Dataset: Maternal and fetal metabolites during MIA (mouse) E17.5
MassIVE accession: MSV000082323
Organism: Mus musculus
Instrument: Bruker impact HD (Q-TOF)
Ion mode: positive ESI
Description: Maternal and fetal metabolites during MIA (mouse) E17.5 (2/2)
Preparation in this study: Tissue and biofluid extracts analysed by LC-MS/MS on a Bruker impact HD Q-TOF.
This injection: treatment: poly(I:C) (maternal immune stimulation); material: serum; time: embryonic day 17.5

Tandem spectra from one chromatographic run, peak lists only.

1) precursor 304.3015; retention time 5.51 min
Mass, INTENSITY
304.3006, 100
261.0253, 15
136.1156, 12
252.9663, 11
256.8937, 10
236.9481, 9
154.9434, 9
181.0819, 9
222.8889, 9
302.2778, 9
143.9985, 8
167.0379, 8
174.9026, 8
274.8947, 8
162.9721, 7
121.1030, 7
133.1033, 6
215.8476, 6
128.1068, 6
176.1519, 6
226.9322, 6
279.9111, 6
231.0822, 6
126.9345, 5
254.9172, 5
245.2550, 5
280.7517, 5
287.2076, 4
218.9931, 4

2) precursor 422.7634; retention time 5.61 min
Mass, INTENSITY
367.1965, 100
368.2016, 35
86.0982, 21
414.8378, 19
313.2046, 16
272.9593, 15
353.2439, 15
367.3700, 14
331.1843, 12
378.8316, 11
317.0650, 11
343.1946, 11
252.7604, 10
336.2214, 10
185.0823, 9
339.9493, 9
369.2030, 9
408.8108, 9
419.2504, 9
103.9590, 9
131.0013, 9
198.9641, 9
223.0763, 9
163.0144, 8
321.8407, 8
339.1900, 8
350.9322, 8
381.9733, 8
396.9950, 8
409.2190, 8
126.0981, 8
215.9616, 8
251.0688, 8
337.1835, 8
314.8565, 7
400.9877, 7

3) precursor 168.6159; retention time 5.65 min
Mass, INTENSITY
145.9843, 100
126.9689, 82
144.0504, 82
109.1021, 69
149.0153, 64
143.9985, 62
133.0961, 56
127.0519, 44
156.0658, 33

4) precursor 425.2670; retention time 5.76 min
Mass, INTENSITY
425.2680, 100
367.1963, 73
423.2652, 24
422.7697, 24
368.2013, 20
163.0194, 17
423.7588, 16
370.2216, 11
203.1413, 10
104.1094, 10
86.0985, 9
209.0466, 9
134.0606, 9
345.8647, 9
382.3682, 9
242.8253, 9
117.0938, 8
161.9723, 8
139.9982, 7
331.2103, 7
233.9002, 7
284.9397, 7
350.8122, 7
422.6938, 7
336.2198, 7
369.1937, 7
412.0744, 7
325.0959, 7
336.7783, 7
161.0350, 6
224.1073, 6
370.4496, 6
419.2458, 6
133.9296, 6
173.1386, 6
385.3531, 6

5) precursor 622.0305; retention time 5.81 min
Mass, INTENSITY
184.0744, 100
622.0258, 64
619.4357, 34
620.4456, 27
246.9223, 9
540.0052, 8
619.3696, 8
530.7623, 8
494.7284, 8
548.7440, 7
372.9495, 7
468.7771, 7
184.0400, 7
340.1495, 7
341.8631, 6
284.8226, 6
473.1585, 6
565.9025, 6
332.9406, 6
620.3623, 6
311.9471, 5
327.9660, 5
488.3419, 5
310.9743, 5
356.1499, 5
408.7747, 5
431.2460, 5
446.8045, 5
557.7464, 5
563.5205, 5
619.2342, 5
486.9507, 5
321.9290, 5
331.9565, 5
453.1965, 5
579.6424, 5

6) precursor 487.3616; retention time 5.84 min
Mass, INTENSITY
487.3625, 100
444.0844, 4
331.7625, 4
390.3605, 4
463.8751, 4
447.1410, 3
137.0176, 3
360.7632, 3
136.9180, 3
395.1657, 3
481.2475, 3
342.2277, 3
214.9917, 3
285.8332, 3
418.9268, 3
320.7968, 3
382.0240, 3
398.8393, 3
432.9907, 3
466.9854, 2
407.7538, 2
483.0132, 2
257.8339, 2
299.7876, 2
181.0519, 2
314.7814, 2
485.2928, 2
306.9620, 2
460.6954, 2
135.9930, 2
484.4585, 2
485.0763, 1

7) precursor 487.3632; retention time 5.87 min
Mass, INTENSITY
487.3594, 100
384.8921, 15
441.5399, 8
307.1089, 5
148.9835, 5
438.8269, 5
449.8510, 4
80.0464, 4
228.8589, 4
274.9358, 4
399.7038, 4
408.2773, 4
464.6795, 4
310.9514, 3
443.9968, 3
462.9648, 3
308.9028, 3
442.1309, 3
449.2943, 3
484.1593, 3
485.2353, 3
337.2239, 3
428.9201, 3
205.8198, 3
216.9315, 3
368.7845, 3
427.7478, 3
268.2531, 3
292.8871, 3
385.1826, 3
388.3886, 3
424.1233, 3
465.7881, 3
412.7670, 2
438.8978, 2
483.0341, 2

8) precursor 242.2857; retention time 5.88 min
Mass, INTENSITY
242.2828, 100
85.1026, 18
77.0361, 13
117.9459, 13
213.8880, 13
158.1033, 13
200.2019, 10
115.9534, 8
236.8809, 8
220.9006, 7
234.8916, 6
191.9628, 5

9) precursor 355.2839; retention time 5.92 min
Mass, INTENSITY
355.2805, 100
263.2362, 66
245.2325, 38
123.1195, 24
151.1502, 24
337.2704, 23
161.1315, 22
338.2880, 21
81.0696, 21
246.2334, 20
179.1813, 17
93.0657, 16
141.1238, 14
308.9719, 14
153.1535, 14
331.3106, 14
121.0980, 13
265.2512, 13
101.0584, 12
322.0980, 12
185.1557, 12
353.1464, 12
322.3954, 11
337.0424, 11
264.2495, 11
281.2545, 10
293.1504, 10
327.1519, 10
81.0328, 10
95.0874, 10
129.0733, 10
143.0502, 10
200.8614, 10
309.8952, 10
349.3192, 10
164.1470, 9

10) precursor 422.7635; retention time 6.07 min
Mass, INTENSITY
367.1941, 100
422.7635, 91
368.2061, 45
331.2197, 24
366.2966, 21
387.2009, 20
163.0137, 20
317.8398, 18
197.1900, 17
389.0527, 17
358.2443, 16
370.9773, 16
149.1334, 14
366.0127, 14
390.8153, 14
207.0559, 14
211.0623, 14
115.9605, 13
385.1969, 13
358.8587, 12
420.3073, 12
221.1294, 11
306.9353, 11
344.3942, 11
371.2638, 11
409.2167, 11
213.0170, 11
237.0253, 11
306.8054, 11
358.2076, 11
384.7368, 11
90.9750, 10
159.8970, 10
213.0769, 10
110.9166, 10
216.9795, 10

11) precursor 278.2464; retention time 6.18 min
Mass, INTENSITY
278.2456, 100
233.9492, 33
217.1460, 20
215.8157, 15
213.9188, 14
237.1500, 14
180.0520, 14
167.0905, 13
228.9335, 12
139.0287, 12
214.8455, 12
106.0684, 11
174.8973, 11
263.2378, 11
156.8872, 10
157.8875, 10
215.9139, 10
189.1605, 10
153.0680, 9
242.8462, 8
192.9183, 7
251.9485, 7
140.8822, 5

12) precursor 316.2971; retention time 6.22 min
Mass, INTENSITY
256.2628, 100
257.2711, 26
278.2531, 19
296.7711, 16
303.9144, 15
310.8490, 15
253.8692, 14
250.9287, 13
293.2529, 13
275.9284, 12
200.8629, 11
242.9150, 11
150.0490, 10
202.8957, 10
275.7411, 10
296.2554, 10
114.9580, 9
222.9252, 9
276.9321, 9
175.0590, 8
293.8457, 8
257.2239, 8
311.8447, 8
256.2998, 8
290.9698, 8
246.8641, 7
292.8370, 7
274.8275, 6
297.8463, 6
270.8646, 5
257.8477, 4

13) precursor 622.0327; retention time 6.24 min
Mass, INTENSITY
622.0300, 100
184.0731, 19
599.0754, 18
540.0036, 16
619.3528, 14
551.1710, 13
125.9909, 12
289.9508, 12
509.0671, 12
268.8569, 11
184.0367, 10
295.9543, 10
314.3083, 10
365.1244, 10
300.9432, 10
371.9779, 10
400.7525, 10
561.7689, 9
263.2118, 9
309.9538, 9
340.1583, 9
518.9888, 9
294.8917, 8
487.8671, 8
506.9564, 8
216.9785, 8
367.1907, 8
513.0754, 8
222.9451, 8
314.9430, 8
495.7053, 8
610.6021, 7
159.9901, 7
182.9671, 7
292.9405, 7
312.2309, 7

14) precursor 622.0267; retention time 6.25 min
Mass, INTENSITY
622.0261, 100
558.0175, 20
539.9999, 16
309.0031, 12
323.1168, 12
478.0014, 12
527.4027, 11
540.7632, 11
567.7100, 10
227.9363, 10
271.8073, 10
491.2320, 10
269.9396, 10
559.0526, 10
286.8284, 9
536.1028, 9
558.6497, 9
599.5883, 9
461.8929, 9
620.3522, 9
228.8683, 8
619.4864, 8
167.0323, 8
289.9282, 8
289.9919, 8
323.3936, 8
506.7433, 8
184.0734, 7
185.0532, 7
222.9583, 7
336.9483, 7
570.0123, 7
317.8063, 7
354.8192, 7
394.7894, 7
466.0015, 7

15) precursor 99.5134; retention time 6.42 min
Mass, INTENSITY
97.0072, 100
88.0063, 54
88.0222, 48
98.0041, 29

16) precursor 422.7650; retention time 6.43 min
Mass, INTENSITY
367.1969, 100
422.7673, 26
368.1995, 24
420.7938, 15
294.1147, 13
416.8042, 13
399.7788, 13
189.9636, 12
211.0637, 12
117.0671, 12
352.8472, 11
419.2528, 11
113.8748, 11
239.0125, 11
337.1693, 11
298.9916, 10
359.8282, 10
163.0168, 10
268.8656, 10
312.2169, 10
380.2517, 10
383.1567, 10
154.0093, 9
229.0762, 9
315.1057, 9
379.3041, 9
86.0975, 9
184.0742, 9
193.8267, 9
207.9996, 9
378.9205, 9
401.0201, 9
124.9974, 8
184.9508, 8
265.8822, 8
331.2153, 8

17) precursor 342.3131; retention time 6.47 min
Mass, INTENSITY
282.2808, 100
301.2523, 44
283.2870, 26
265.2514, 13
83.0860, 8
149.1376, 8
169.0323, 6
204.0351, 6
111.0807, 6
184.0718, 6
217.0965, 6
235.9040, 6
111.1140, 5
139.1122, 5
301.7593, 5
185.1297, 5
133.0938, 5
150.1338, 5
160.0074, 5
282.1877, 5
81.0694, 4
82.9981, 4
114.0961, 4
251.8925, 4
97.0412, 4
99.0799, 4
127.1156, 4
267.1778, 4
95.0871, 4
128.0987, 4
170.1518, 4
163.0771, 4
280.9085, 4
163.1481, 3
249.0368, 3
282.2258, 3

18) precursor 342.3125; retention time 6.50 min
Mass, INTENSITY
282.2808, 100
301.2560, 26
283.2835, 20
301.7557, 14
247.2473, 8
265.2561, 8
83.0874, 8
321.7705, 5
149.1338, 4
95.0889, 4
198.1874, 4
125.1329, 4
114.0867, 4
156.1422, 3
178.8455, 3
111.0808, 3
303.2504, 3
301.1532, 3
302.2624, 3
121.1024, 3
153.1275, 3
128.1047, 3
282.2292, 3
340.1921, 3
212.2034, 2
284.2864, 2
179.1259, 2
190.1362, 2
253.2979, 2

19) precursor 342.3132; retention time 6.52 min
Mass, INTENSITY
282.2797, 100
301.2538, 36
283.2818, 28
265.2519, 18
301.7556, 12
247.2444, 10
156.1413, 7
121.1005, 7
95.0856, 6
128.1066, 6
97.1031, 6
282.2346, 5
321.7706, 5
83.0843, 5
86.0596, 5
111.1181, 5
153.1252, 5
125.0952, 5
266.2563, 4
135.1186, 4
198.1841, 4
142.1215, 4
149.1290, 3
302.2546, 3
114.0932, 3
100.0754, 3
301.2040, 3
340.1971, 3
212.1991, 3
177.0011, 3
139.1101, 3
184.1740, 3
282.2111, 2
284.2913, 2
313.2674, 2
107.0638, 2

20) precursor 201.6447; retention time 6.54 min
Mass, INTENSITY
179.1300, 100
190.1422, 32
159.9446, 20
199.1446, 20
198.0823, 16
185.0426, 15
156.9857, 12
185.0019, 12
199.1077, 12
178.8359, 12
177.9596, 11
183.0391, 11
178.7899, 10
157.0194, 10
176.9709, 10
110.0895, 9
178.9658, 8
169.9118, 8
190.0252, 8
137.0273, 7
188.1321, 5

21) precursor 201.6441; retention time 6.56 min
Mass, INTENSITY
188.1350, 100
119.0893, 23
189.1398, 23
197.1440, 22
179.1345, 20
190.1363, 20
188.7992, 19
159.0021, 18
199.1285, 18
170.1250, 18
181.0446, 15
162.8990, 15
103.9585, 14
133.0002, 14
196.9093, 14
185.0620, 11
171.0536, 9

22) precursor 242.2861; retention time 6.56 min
Mass, INTENSITY
242.2887, 100
121.1028, 6
113.9608, 6
188.9951, 5
206.2013, 5
211.9220, 4
158.8930, 4
187.8626, 4
238.9298, 3
158.0263, 3

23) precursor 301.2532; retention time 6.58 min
Mass, INTENSITY
301.2555, 100
282.2811, 76
283.2870, 43
247.2467, 24
179.7894, 18
285.0550, 18
266.1358, 17
121.1044, 17
111.1195, 14
83.0231, 13
175.9081, 13
235.8955, 13
249.1056, 13
283.3121, 13
212.1936, 12
107.0692, 11
265.2595, 11
280.8362, 11
236.8946, 10
258.2540, 10
202.0780, 9
291.8714, 9
203.9429, 9
178.9820, 8
216.0255, 8
255.9401, 7
223.8554, 7

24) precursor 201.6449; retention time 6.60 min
Mass, INTENSITY
179.1323, 100
190.1373, 75
146.9631, 40
170.1216, 39
170.0475, 34
179.8570, 34
181.1270, 34
156.8890, 33
156.9880, 33
188.0636, 33
150.9777, 30
177.9479, 28
184.0674, 28
115.9765, 27
199.1419, 27
155.9787, 24
194.0856, 18
198.9659, 17

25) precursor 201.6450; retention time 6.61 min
Mass, INTENSITY
179.1333, 100
190.1343, 70
199.1335, 60
188.1345, 54
113.0193, 49
196.9439, 44
131.8335, 41
142.0619, 40
161.9399, 37
176.9696, 36
159.9986, 34
174.8985, 29
132.9588, 27
117.9679, 26
141.0250, 21
162.1086, 20

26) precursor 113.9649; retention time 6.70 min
Mass, INTENSITY
90.9500, 100
99.0071, 88
111.0168, 71
101.0160, 55
110.9636, 51
100.0053, 42
113.9646, 23

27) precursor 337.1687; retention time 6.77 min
Mass, INTENSITY
337.1670, 100
189.0023, 26
195.0754, 24
185.0460, 20
191.0069, 18
185.0131, 17
335.1832, 12
131.0006, 11
140.9883, 11
310.8378, 10
320.1755, 10
273.8863, 10
171.0103, 9
201.0089, 9
206.0492, 9
291.8270, 9
176.9832, 8
217.0365, 8
225.0449, 8
282.1642, 8
219.9487, 8
148.9764, 8
140.9628, 7
155.0200, 7
295.1136, 7
143.0078, 7
219.8472, 7
335.2838, 7
136.9697, 7
223.1030, 7
186.9888, 6
215.0445, 6
245.0522, 6
252.0650, 6
268.9486, 6
194.0401, 6

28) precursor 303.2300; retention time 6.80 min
Mass, INTENSITY
303.2292, 100
290.9520, 12
301.2851, 11
272.1134, 11
301.2145, 11
281.7187, 10
256.9026, 9
289.9099, 9
234.0283, 9
280.0229, 8
91.0558, 8
192.9765, 8
263.8288, 7
288.8629, 7
293.8439, 7
260.0380, 7
205.1247, 6
294.8154, 6
186.9455, 5
200.0717, 5
239.0591, 5
299.8888, 5
235.1630, 4
255.8939, 4
280.8501, 4
285.1801, 4

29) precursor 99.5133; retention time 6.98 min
Mass, INTENSITY
97.0112, 100
87.9900, 15
96.0091, 14
88.9995, 13
98.0076, 11

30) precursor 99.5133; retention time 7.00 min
Mass, INTENSITY
97.0093, 100
98.0052, 25
88.0421, 21
90.0003, 20
87.0053, 20
88.0041, 16
95.0603, 10
